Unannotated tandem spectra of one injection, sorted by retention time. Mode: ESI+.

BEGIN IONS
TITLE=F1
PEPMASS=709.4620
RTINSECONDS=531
125.0979 5
184.0735 48
185.0749 6
186.0681 9
195.1013 7
209.1206 6
279.0778 5
283.2235 5
325.1945 7
337.0970 5
357.2617 8
358.2655 5
365.1345 82
366.1397 18
367.1416 5
401.2845 12
528.4313 7
650.3053 6
667.4242 7
706.3829 11
707.4721 16
709.4612 100
END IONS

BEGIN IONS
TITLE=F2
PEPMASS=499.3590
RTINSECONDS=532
139.1072 3
163.0763 2
177.0873 3
180.1807 4
183.1183 3
187.1510 3
189.1598 2
193.1204 3
261.1057 7
279.0115 2
285.2647 3
313.2168 3
328.2602 2
339.3018 3
342.2465 2
366.1968 3
393.3007 3
404.2404 3
455.1584 3
483.3036 3
497.3752 8
499.3596 100
END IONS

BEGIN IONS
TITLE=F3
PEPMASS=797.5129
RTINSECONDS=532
143.0886 3
184.0715 3
227.1242 4
267.2112 3
295.2176 4
323.0828 4
324.0885 4
337.1088 3
338.1063 4
339.2526 3
401.2883 10
445.3167 9
479.2541 6
480.2581 4
481.2632 6
489.3522 3
507.2780 4
776.5262 3
777.5370 3
794.4634 3
795.5296 5
797.5079 100
END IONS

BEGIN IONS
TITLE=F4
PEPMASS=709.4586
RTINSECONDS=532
125.0969 5
164.0050 3
184.0728 16
185.0787 7
279.0634 6
313.2292 4
323.0869 9
325.1930 4
357.2593 6
365.1356 55
366.1389 12
367.1096 3
367.1486 4
397.3811 3
401.2863 8
419.2141 4
445.3070 4
566.5635 6
706.3843 4
707.2841 4
707.4674 7
709.4592 100
END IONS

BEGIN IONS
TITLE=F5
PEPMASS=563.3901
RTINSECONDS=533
147.0779 5
165.0892 20
180.1066 5
207.0978 20
207.1356 100
208.1000 7
209.0991 6
211.0574 10
215.1215 10
223.0942 6
238.0815 5
249.1483 20
251.1252 25
261.1121 9
267.1515 17
309.2764 7
313.1215 5
337.2263 6
505.3743 5
561.3447 6
561.3895 11
563.3884 8
END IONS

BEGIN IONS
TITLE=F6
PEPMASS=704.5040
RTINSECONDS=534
95.0857 3
163.0729 3
184.0727 100
185.0737 4
223.0634 3
227.1325 4
229.2112 3
263.2324 4
273.2465 4
321.0553 3
337.0963 4
337.2714 4
339.2864 5
340.2881 4
352.0764 4
365.1341 22
459.2643 4
687.4778 11
688.4729 6
701.4189 3
701.4742 16
702.4860 11
END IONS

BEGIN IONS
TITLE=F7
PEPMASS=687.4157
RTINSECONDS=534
95.0472 2
95.0879 5
125.0017 5
165.0920 3
171.1009 3
211.0940 4
228.1268 3
237.1565 3
261.1079 4
337.1084 5
337.2786 3
346.2753 3
375.2786 3
389.1712 3
437.2379 3
547.4703 23
548.4814 6
550.4733 3
684.4381 3
685.4279 4
685.4706 9
687.4166 100
END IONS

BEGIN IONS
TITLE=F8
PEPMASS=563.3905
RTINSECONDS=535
109.0994 3
124.0475 5
149.0624 4
165.0894 29
173.1317 3
207.0980 24
207.1339 100
208.1024 5
208.1370 18
223.1300 3
249.1454 12
250.1526 4
251.1227 45
265.1425 3
266.1493 5
267.1545 10
309.2747 33
325.1988 3
337.2342 6
560.3941 4
561.4119 4
563.3969 7
END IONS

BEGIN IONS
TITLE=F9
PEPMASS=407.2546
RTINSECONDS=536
109.0050 4
109.0665 4
109.1045 4
118.9896 4
136.9994 100
137.0602 4
137.9995 4
146.9856 7
155.0101 10
157.0938 5
164.9937 70
165.9812 3
167.0033 4
183.0024 6
193.0616 5
193.1410 5
239.0624 5
251.1132 3
283.2629 18
285.1910 4
363.1605 4
391.2499 4
END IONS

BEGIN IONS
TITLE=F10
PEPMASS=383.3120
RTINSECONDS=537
77.0377 6
107.0918 11
109.0275 6
125.0586 8
133.0609 6
149.0686 5
149.1326 6
151.0806 10
177.1678 8
201.0080 7
214.2542 7
270.1570 6
303.1321 5
325.2003 5
333.2543 5
335.2546 6
340.2283 8
347.3107 8
383.3114 100
END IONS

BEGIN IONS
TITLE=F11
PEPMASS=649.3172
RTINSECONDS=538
123.1031 4
239.0164 5
250.1198 4
267.0109 7
285.0219 11
292.9961 7
293.1327 4
295.0802 4
301.2065 4
309.2776 48
310.2816 5
313.0178 16
314.0235 4
331.0296 10
337.1042 100
338.1069 15
493.2057 4
549.2637 4
595.2664 6
635.4618 4
647.4380 5
649.3221 64
END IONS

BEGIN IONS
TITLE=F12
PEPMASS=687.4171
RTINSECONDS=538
123.1151 3
157.1231 3
179.1439 3
247.2043 4
297.2752 7
333.2012 3
337.0995 6
337.2776 3
338.1097 4
383.3235 2
389.1706 3
421.1848 3
449.2295 2
481.3404 3
496.2584 2
526.4567 3
547.4722 16
548.4841 4
631.2713 2
685.3850 4
685.4598 9
687.4182 100
END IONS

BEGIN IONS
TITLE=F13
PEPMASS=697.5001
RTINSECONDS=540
117.0911 100
157.1205 13
175.1317 87
186.1231 23
233.1727 75
244.1669 24
291.2101 26
309.2235 24
309.2760 30
349.0520 33
367.0659 46
371.2430 16
408.3180 12
423.1266 100
447.2928 26
479.1843 21
505.3316 22
553.2734 14
563.3793 24
621.4271 12
695.3865 13
695.4453 18
END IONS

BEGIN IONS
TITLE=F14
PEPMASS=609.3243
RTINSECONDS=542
153.0176 6
157.0988 6
195.1011 9
225.0000 5
309.2781 88
310.2827 22
312.2869 5
327.2269 52
328.2332 18
359.2614 5
376.2607 5
395.3701 14
407.1950 5
413.3791 6
479.2533 21
480.2630 6
497.1999 9
507.2599 13
553.2607 41
554.2706 12
607.4243 6
609.3243 100
END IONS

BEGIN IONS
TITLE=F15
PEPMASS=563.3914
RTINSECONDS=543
93.0710 5
97.1007 5
123.1153 3
135.1133 6
149.1284 4
165.0896 11
182.1668 3
207.0974 23
207.1349 100
208.1377 17
225.1482 5
249.1479 12
250.1486 6
251.1267 24
261.1050 4
265.2540 8
266.1496 3
267.1546 10
283.1445 3
309.2784 34
310.2774 4
325.1954 3
END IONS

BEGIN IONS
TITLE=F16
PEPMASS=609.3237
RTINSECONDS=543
95.1231 10
185.1316 10
203.1779 16
309.2720 80
310.2794 15
327.2274 89
328.2260 36
395.3608 15
396.3708 17
407.1925 12
413.3810 22
469.3388 11
479.2636 100
480.2682 32
497.1995 32
507.2545 67
508.2567 19
551.3210 10
553.2631 48
554.2645 13
606.4443 11
607.3708 11
END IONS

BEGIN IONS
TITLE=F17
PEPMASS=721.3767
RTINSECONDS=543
149.0579 6
184.0771 11
207.0634 5
227.1312 5
261.1104 6
289.1111 4
309.2780 6
311.0095 4
365.1369 5
439.3378 8
533.3085 7
577.5137 5
594.3383 4
609.2778 5
621.3045 4
665.3091 5
665.3427 7
677.3866 5
719.3658 7
719.4613 6
719.5281 7
721.3762 100
END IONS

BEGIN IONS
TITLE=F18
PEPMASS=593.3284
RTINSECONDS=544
113.0613 2
125.0936 3
139.1126 3
157.0148 3
210.9844 2
213.0737 2
237.0007 6
238.0037 2
257.0180 4
279.1171 2
391.2122 2
407.1316 2
419.2025 4
463.1909 10
481.2096 6
482.2024 4
537.2656 32
538.2712 8
591.3141 4
591.4006 4
591.4420 3
593.3267 100
END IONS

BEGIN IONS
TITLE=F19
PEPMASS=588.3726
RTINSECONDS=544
113.0619 2
165.0174 7
190.9968 19
209.0067 46
210.0107 5
227.0144 3
237.0024 100
238.0061 8
255.0118 59
256.0171 5
305.2380 5
311.0734 8
367.1363 2
END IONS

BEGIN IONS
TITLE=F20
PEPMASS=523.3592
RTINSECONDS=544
95.0857 7
97.0629 8
121.0287 5
155.0885 5
177.0492 6
177.1593 5
183.1389 5
193.1160 6
209.0967 5
261.1096 12
265.1053 8
267.1202 7
309.2806 27
310.2815 14
369.2006 5
384.2512 5
403.2727 7
457.4165 5
461.3322 6
519.3519 5
521.3391 22
523.3530 100
END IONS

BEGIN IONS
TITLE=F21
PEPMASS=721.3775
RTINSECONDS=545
125.0905 3
149.0624 4
169.0226 4
184.0747 10
197.1120 3
227.1885 3
233.0412 3
261.2353 3
309.0569 3
309.3016 3
323.0883 4
361.2737 3
365.1510 5
413.2932 4
466.3669 3
483.3922 5
621.3295 3
651.3510 3
665.2990 7
718.4536 3
719.4641 8
721.3766 100
END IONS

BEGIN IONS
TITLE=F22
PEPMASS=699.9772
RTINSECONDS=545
117.0907 42
175.1316 32
186.1270 23
233.1719 22
291.2230 13
331.2102 16
337.2761 20
339.2889 26
351.0682 18
367.0636 22
369.0822 20
389.2547 25
423.1214 16
425.1418 24
447.2930 27
481.2061 25
563.3760 25
621.4136 26
679.4527 14
697.0060 15
697.4958 15
699.9766 100
END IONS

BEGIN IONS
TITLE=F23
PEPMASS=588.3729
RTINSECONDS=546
84.0501 6
130.0644 6
153.0187 6
165.0124 8
169.1199 6
187.0353 7
190.9959 28
191.9985 6
209.0068 44
237.0009 100
237.9986 7
255.0111 58
256.0143 7
265.0626 6
271.0040 7
305.2368 9
311.0717 17
333.1876 6
365.1257 7
375.3351 6
585.4306 10
586.4150 7
END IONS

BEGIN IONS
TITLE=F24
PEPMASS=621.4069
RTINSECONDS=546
184.0694 20
207.0643 17
211.0219 22
239.0179 23
257.0259 17
267.0622 20
267.0826 24
285.0204 20
295.0793 26
295.2205 16
313.2322 28
323.0803 16
323.1427 19
324.0797 16
325.1989 15
337.1050 84
338.1076 34
341.0832 22
393.2032 19
521.2623 15
619.4321 40
621.4088 100
END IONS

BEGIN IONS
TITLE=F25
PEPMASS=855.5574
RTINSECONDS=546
119.0837 8
121.1026 9
177.1094 10
199.1337 13
268.8118 10
279.2524 8
283.2540 13
284.2628 8
295.2328 10
337.0982 9
354.2363 8
460.2726 10
504.3177 10
543.3811 8
545.3358 9
551.3148 11
577.5199 13
613.3290 8
851.5826 13
852.4336 18
853.5093 15
855.5519 100
END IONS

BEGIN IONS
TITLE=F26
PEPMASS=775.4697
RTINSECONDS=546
111.0646 7
133.0848 10
134.0904 7
171.1039 8
184.0725 36
203.0584 7
203.1776 8
227.1185 8
325.1994 19
337.0991 13
365.1367 14
384.0548 7
441.3160 9
465.3282 8
490.4105 7
504.3392 7
578.5182 16
705.3679 10
772.5678 7
773.3958 11
773.5332 15
775.4664 100
END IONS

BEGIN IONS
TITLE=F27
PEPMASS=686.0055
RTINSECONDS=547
117.0911 39
175.1361 36
177.1132 24
233.1735 29
234.1752 35
271.2675 25
297.2785 26
351.0688 31
365.3443 24
369.0990 29
389.2493 31
409.2703 21
445.2363 22
447.2835 23
467.1909 24
483.3638 24
505.3307 23
547.4708 100
548.4800 33
621.4079 21
683.3900 26
683.4541 45
END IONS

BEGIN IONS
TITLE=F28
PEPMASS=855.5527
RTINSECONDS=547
142.0912 8
225.1287 10
258.0852 10
275.1998 9
283.0269 9
283.2592 36
353.3152 8
367.2109 13
424.2633 8
465.3459 8
505.3250 8
537.2787 9
548.3195 13
701.9172 8
718.5222 9
752.5615 8
793.4234 9
852.6135 9
853.4683 14
853.5403 10
853.6110 10
855.5553 100
END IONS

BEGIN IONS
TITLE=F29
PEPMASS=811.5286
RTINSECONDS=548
133.0846 10
146.9854 15
175.0964 9
184.0725 50
207.9966 16
217.2013 10
229.1507 10
277.2136 13
309.2772 9
337.1042 15
339.2882 9
365.1328 18
415.2240 9
425.2369 10
495.3614 17
499.3758 9
610.4957 9
750.5059 9
808.5706 19
808.6154 9
809.5756 14
811.5352 100
END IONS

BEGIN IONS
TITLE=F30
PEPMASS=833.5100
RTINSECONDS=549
117.0973 11
133.0865 34
143.0795 11
177.1162 11
184.0728 11
188.0995 10
193.1260 11
227.1208 11
255.1515 11
309.2828 14
337.1053 11
365.1277 12
443.3780 11
495.3658 12
503.2619 11
507.3579 10
595.3447 27
647.4885 10
819.5608 17
830.6542 12
831.5961 12
833.5110 100
END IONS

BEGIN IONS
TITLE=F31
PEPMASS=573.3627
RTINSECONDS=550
91.0565 4
122.0695 4
139.0406 11
165.0171 8
166.0182 3
171.0295 6
183.0381 8
193.0094 10
211.0208 16
239.0172 13
240.0187 4
249.0756 8
257.0278 100
258.0334 11
313.0822 6
319.1559 4
365.1412 4
413.2141 5
570.4041 4
571.3275 4
571.4181 10
571.8489 4
END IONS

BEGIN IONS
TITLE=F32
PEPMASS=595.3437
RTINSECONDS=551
95.0882 1
121.0991 1
193.0104 1
199.1326 1
231.0351 1
239.0163 1
257.0287 2
258.0316 2
259.0290 2
409.1494 1
465.2086 5
466.2173 2
483.2157 3
493.2733 2
521.2684 1
537.2601 1
539.2822 18
540.2866 4
541.2812 1
593.3221 1
593.3947 1
595.3438 100
END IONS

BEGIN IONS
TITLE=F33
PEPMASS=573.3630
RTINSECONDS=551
95.0502 3
111.0793 2
119.0853 3
165.0179 8
167.0319 6
171.0270 13
183.0296 21
183.0552 3
193.0128 7
199.1443 3
211.0228 21
212.0196 3
229.0331 4
239.0193 17
257.0277 100
257.0986 3
258.0313 9
271.0834 3
275.0393 4
319.2289 3
365.1371 3
571.4039 3
END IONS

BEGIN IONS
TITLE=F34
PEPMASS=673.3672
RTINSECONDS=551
122.0659 2
149.0580 3
150.0970 3
164.0066 2
177.1073 2
277.0717 2
293.0347 6
321.0240 2
339.0315 3
361.2333 3
395.1399 2
407.2004 40
408.2065 14
409.2136 4
480.2625 2
487.1759 3
499.2426 4
543.2328 6
617.2957 9
618.3056 3
671.4703 3
673.3671 100
END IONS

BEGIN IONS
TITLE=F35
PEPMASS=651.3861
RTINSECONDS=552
123.1196 5
207.0035 17
232.9829 15
250.9908 20
260.9778 3
278.9891 100
279.9943 11
296.9965 14
307.0568 4
309.2770 4
320.0175 3
335.0507 19
337.1024 31
337.2168 4
338.1017 4
353.0609 8
365.1395 4
409.1168 4
475.2395 4
509.4522 6
649.3597 8
649.4609 5
END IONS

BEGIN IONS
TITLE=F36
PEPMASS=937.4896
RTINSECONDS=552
87.0435 4
133.0888 4
135.1105 4
227.1281 4
243.1486 5
299.2025 4
309.2710 5
313.1639 5
335.2250 5
365.1340 7
442.3514 5
471.1715 5
479.4099 6
486.2502 5
523.3654 5
581.3294 6
595.2728 5
595.3431 100
596.3467 33
603.3660 4
725.4755 4
921.6183 8
END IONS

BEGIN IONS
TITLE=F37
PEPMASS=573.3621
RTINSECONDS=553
137.0951 5
163.0724 7
165.0190 13
171.0293 79
172.0351 10
183.0261 33
190.9909 8
197.0072 14
209.0066 6
211.0232 28
225.0800 6
227.0885 7
229.0313 10
239.0190 32
243.0128 14
257.0270 100
259.0309 8
261.0186 5
261.1056 6
337.1216 6
359.2587 6
397.2089 6
END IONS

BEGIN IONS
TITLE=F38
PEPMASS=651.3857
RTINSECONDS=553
129.0896 5
145.1015 5
160.9999 6
198.0809 5
207.0051 19
232.9830 35
250.9935 27
260.9833 10
269.0060 5
278.9899 100
279.9921 7
297.0023 31
335.0512 11
337.0566 5
337.1054 40
338.1092 10
353.0704 12
369.3131 5
409.1253 14
465.1937 10
649.4106 10
649.4673 5
END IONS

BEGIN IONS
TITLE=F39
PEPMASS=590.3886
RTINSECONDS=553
165.0166 12
167.0357 5
183.0290 7
190.9952 12
193.0137 4
209.0083 42
210.0114 9
211.0223 14
229.0328 6
237.0022 34
238.0040 7
239.0173 6
255.0126 29
257.0285 100
258.0369 6
265.0685 5
283.0800 6
311.0747 9
313.0865 5
463.1895 5
481.1992 4
537.2649 19
END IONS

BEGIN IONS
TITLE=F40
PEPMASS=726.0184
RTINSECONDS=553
89.0558 16
117.0929 34
157.1173 16
175.1299 73
204.1497 23
215.1519 15
221.1412 14
233.1735 100
234.1772 18
244.1629 18
291.2187 34
309.2731 13
339.2828 16
389.2516 37
407.2732 15
447.2872 31
543.4426 14
561.3536 21
723.3821 30
723.4871 31
724.4853 32
726.0256 20
END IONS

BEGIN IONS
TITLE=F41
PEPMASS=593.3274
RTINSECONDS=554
165.0169 8
199.1308 5
239.0200 7
257.0269 35
258.0309 14
380.1277 4
407.1236 4
419.2017 7
435.1979 4
463.1924 7
481.2024 7
482.2076 4
491.2622 5
493.2670 7
519.2540 5
537.2650 38
538.2661 14
539.2784 16
540.2915 5
591.3259 5
591.3937 9
593.3282 100
END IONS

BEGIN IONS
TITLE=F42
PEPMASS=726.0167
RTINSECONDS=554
115.0759 19
117.0901 100
157.1234 36
175.1328 91
186.1249 31
215.1419 19
233.1738 87
251.1807 19
291.2173 22
292.2275 18
302.2072 19
313.1960 40
365.3356 18
389.2492 30
407.2965 20
447.2824 22
505.3336 26
563.3752 25
722.3768 31
723.4610 28
724.4574 23
724.5079 25
END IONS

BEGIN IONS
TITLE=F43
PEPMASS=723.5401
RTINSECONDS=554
117.0907 65
157.1188 12
175.1328 100
176.1366 14
186.1230 16
233.1743 93
291.2162 32
331.2114 17
407.3053 26
408.2996 11
447.2873 18
465.3406 15
483.3488 14
505.3392 21
542.4360 45
543.4429 31
563.3789 14
621.4143 12
720.5972 11
721.3716 76
721.4786 11
723.5389 13
END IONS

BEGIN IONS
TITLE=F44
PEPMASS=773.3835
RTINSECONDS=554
167.1122 8
184.0705 51
184.1152 8
185.0747 8
211.1074 7
237.1383 8
313.2107 7
337.0889 9
365.3478 8
401.0630 7
405.2345 6
431.1047 10
487.1584 6
499.2402 8
527.2349 7
615.2313 6
619.6577 6
699.3032 7
717.3181 9
771.4537 13
771.5300 27
773.3854 100
END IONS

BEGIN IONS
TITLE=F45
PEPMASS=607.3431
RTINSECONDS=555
97.0891 7
109.0246 6
109.0993 6
205.0637 7
207.1063 7
251.0279 6
263.1078 7
271.0108 8
433.2182 9
477.2169 6
479.2623 6
493.2133 7
496.2229 6
497.1946 8
505.2730 6
507.2910 7
550.2859 7
551.2874 21
552.2819 13
605.3212 23
605.4314 14
607.3449 100
END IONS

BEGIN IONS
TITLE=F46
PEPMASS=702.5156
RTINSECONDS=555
184.0726 36
233.1727 10
339.2899 36
367.0640 11
369.0826 17
425.1363 11
481.2019 10
505.3299 7
524.4307 10
540.4608 62
541.4623 17
542.4395 100
543.4456 17
567.3441 6
611.3600 7
621.4143 6
687.4844 9
699.9727 7
700.4454 11
700.4906 15
700.5345 7
702.5190 15
END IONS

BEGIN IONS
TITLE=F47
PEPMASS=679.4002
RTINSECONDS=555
79.0547 2
87.0453 3
133.0888 3
184.0714 4
199.1433 3
202.1393 2
260.2315 2
296.2590 2
309.2761 4
337.1015 10
338.1219 2
365.1353 26
366.1330 7
498.4489 3
536.4660 3
549.2653 3
623.3317 4
676.3702 2
677.3735 3
677.4047 4
677.4688 3
679.3992 100
END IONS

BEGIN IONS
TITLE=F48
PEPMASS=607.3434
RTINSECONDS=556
145.0990 7
165.0498 5
202.2258 8
213.1224 5
225.0111 10
232.0605 6
244.0431 5
270.9989 7
283.2737 6
365.1401 6
405.2141 6
421.8526 6
536.3814 6
549.2530 22
551.2817 36
552.2791 14
553.2737 6
572.4334 5
603.9263 6
605.3219 19
605.3937 13
607.3445 100
END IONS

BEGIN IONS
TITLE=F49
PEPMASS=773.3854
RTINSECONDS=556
151.1517 8
164.1574 8
169.0336 7
184.0722 55
292.2268 7
315.0969 7
337.1051 12
421.0997 6
431.0972 13
487.1656 25
527.2340 10
567.4329 6
578.5281 7
644.2461 7
661.2772 9
699.2878 10
717.3394 9
769.5323 7
770.5377 9
771.4807 12
771.5587 7
773.3840 100
END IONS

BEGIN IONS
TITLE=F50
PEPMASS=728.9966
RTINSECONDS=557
117.0912 43
157.1215 17
175.1307 23
186.1229 44
206.1389 14
215.1396 12
233.1733 32
273.1871 20
291.2201 18
292.2249 10
331.2028 10
389.2412 17
390.2549 12
447.2916 33
505.3279 14
545.3631 10
563.3697 30
619.4005 10
621.4211 18
679.4527 18
726.4822 14
728.9971 100
END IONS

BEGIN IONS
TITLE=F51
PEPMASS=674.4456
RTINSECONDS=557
249.0739 21
277.0680 39
279.1253 17
295.0891 16
305.0644 98
305.1387 13
307.1562 13
323.0763 100
324.0753 16
333.1291 27
337.1008 15
351.1420 39
361.2307 14
379.1408 84
381.1394 16
407.2030 64
429.2331 14
435.2011 68
436.2032 12
512.4333 17
617.3036 22
672.4853 13
END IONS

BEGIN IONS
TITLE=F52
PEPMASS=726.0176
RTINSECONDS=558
115.0770 16
117.0905 62
157.1202 38
175.1317 100
186.1230 32
215.1488 17
233.1739 75
251.1847 17
291.2156 40
331.2138 15
349.2583 19
367.2687 13
389.2493 21
407.2978 14
425.3063 13
447.2944 33
465.3400 15
505.3372 18
563.3750 25
621.4109 15
679.4635 16
723.4830 17
END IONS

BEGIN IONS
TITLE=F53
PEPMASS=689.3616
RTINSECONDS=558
111.1187 5
184.0715 14
197.0066 8
233.0305 11
251.1012 7
271.0780 11
321.1337 9
423.1973 19
424.2016 9
479.2615 53
480.2579 28
497.2756 22
498.2684 10
547.4735 16
548.4725 11
549.4848 9
552.5384 6
633.3015 13
686.4745 7
687.4023 28
687.4710 19
689.3629 100
END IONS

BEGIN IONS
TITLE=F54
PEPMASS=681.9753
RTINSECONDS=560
117.0845 11
175.1327 18
197.0057 26
215.0161 20
233.1701 10
261.1679 20
271.0811 27
279.2400 14
289.0922 23
315.2826 12
327.1484 15
337.0980 19
345.1553 14
365.1372 47
366.1390 22
383.2050 10
401.2177 57
402.2187 15
457.2769 21
678.3943 13
679.4008 100
680.4059 69
END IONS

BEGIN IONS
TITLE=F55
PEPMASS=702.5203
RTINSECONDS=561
151.0722 7
159.1413 8
175.1323 15
184.0733 32
233.1730 13
306.2845 7
307.2591 7
311.2557 12
337.2701 13
338.2753 8
339.2882 45
364.2740 10
365.2637 7
407.2944 11
540.4650 100
541.4625 30
542.4478 10
687.4736 12
699.4553 10
699.4966 12
700.4734 10
702.5134 36
END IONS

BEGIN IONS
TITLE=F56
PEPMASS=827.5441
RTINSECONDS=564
133.0850 16
145.1054 7
184.0714 16
191.1073 9
226.9525 9
299.1838 7
311.2961 11
315.1013 7
329.3004 8
355.3043 7
365.1316 8
400.2162 7
441.3636 7
485.4172 7
521.3031 8
547.3532 7
548.3245 7
633.5490 7
788.4717 7
824.4979 7
825.5784 9
827.5500 100
END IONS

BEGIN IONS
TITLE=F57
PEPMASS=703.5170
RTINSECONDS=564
184.0724 100
279.2639 13
291.2140 16
311.2874 16
339.2951 58
364.2539 21
365.1337 22
369.0863 27
425.1447 14
506.3336 13
522.8242 13
540.4620 58
541.4603 21
542.4403 16
585.4144 33
665.4548 21
687.4776 25
700.4244 18
700.4975 14
701.3680 14
701.4475 38
701.5190 40
END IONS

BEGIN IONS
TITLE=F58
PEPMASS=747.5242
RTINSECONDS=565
86.0948 10
135.1200 11
137.1348 10
148.0500 9
169.1205 10
184.0745 85
220.8656 9
284.2680 9
291.2786 10
311.2936 20
312.2948 14
393.2095 10
421.3557 11
604.5353 11
605.5557 12
744.5041 14
744.5848 10
744.6247 9
745.3912 10
745.4628 31
745.5501 18
747.5197 100
END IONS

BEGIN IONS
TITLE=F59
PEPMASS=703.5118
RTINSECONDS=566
115.0742 55
157.1207 83
184.0732 80
227.1623 43
235.1586 47
312.2967 68
337.2758 43
339.2887 74
364.2592 48
365.1331 48
367.0569 36
423.1263 100
425.1451 79
540.4612 49
542.4608 39
553.2628 52
564.5074 45
585.4064 70
688.4911 46
701.3777 70
701.4534 67
701.5142 71
END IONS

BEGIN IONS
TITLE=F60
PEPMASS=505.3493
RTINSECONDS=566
107.0847 6
121.0947 5
133.0604 4
143.0895 4
151.0957 4
175.1447 4
184.2108 4
199.1264 5
249.1137 4
250.1082 5
252.8743 4
309.2782 27
309.3181 4
311.1880 5
325.2421 5
367.3167 4
414.2975 5
449.3290 4
502.3421 4
503.2470 4
503.3295 7
505.3468 100
END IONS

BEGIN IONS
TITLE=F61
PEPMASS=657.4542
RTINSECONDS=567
109.0987 16
125.0977 9
126.1356 9
133.0889 12
171.0987 9
189.1142 8
195.0598 8
195.0969 11
203.1102 8
213.1142 20
234.1682 10
235.0648 8
277.1565 9
311.2910 100
312.2979 40
359.1086 8
401.2130 9
407.2769 9
586.4111 10
587.4285 8
655.4238 16
655.4976 13
END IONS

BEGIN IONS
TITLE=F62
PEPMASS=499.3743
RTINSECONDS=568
107.0898 3
167.1066 5
179.0640 4
181.1235 8
191.1023 4
195.0983 4
261.1879 5
305.1795 4
313.2674 4
325.1988 4
347.2244 3
353.2615 4
373.2453 4
373.2689 4
415.2899 4
459.3396 4
482.3464 4
496.3040 4
497.3155 6
497.3519 19
499.3736 100
END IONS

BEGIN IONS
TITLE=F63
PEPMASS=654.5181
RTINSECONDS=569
133.0881 6
134.0876 4
163.1656 5
165.0573 4
227.1248 4
247.0591 4
278.9910 4
283.1704 5
310.2806 4
311.2939 100
311.3444 6
312.2973 25
315.0949 5
338.1045 6
347.2432 5
355.3101 4
377.3152 4
585.4137 15
586.4211 8
651.4593 4
651.5740 5
652.4326 4
END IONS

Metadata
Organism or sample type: Homo sapiens
Acquired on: maXis
Study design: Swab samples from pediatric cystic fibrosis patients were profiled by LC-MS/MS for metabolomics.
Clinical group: pediatric cystic fibrosis
Method: maXis LC-MS/MS
Project: Pediatric CF samples
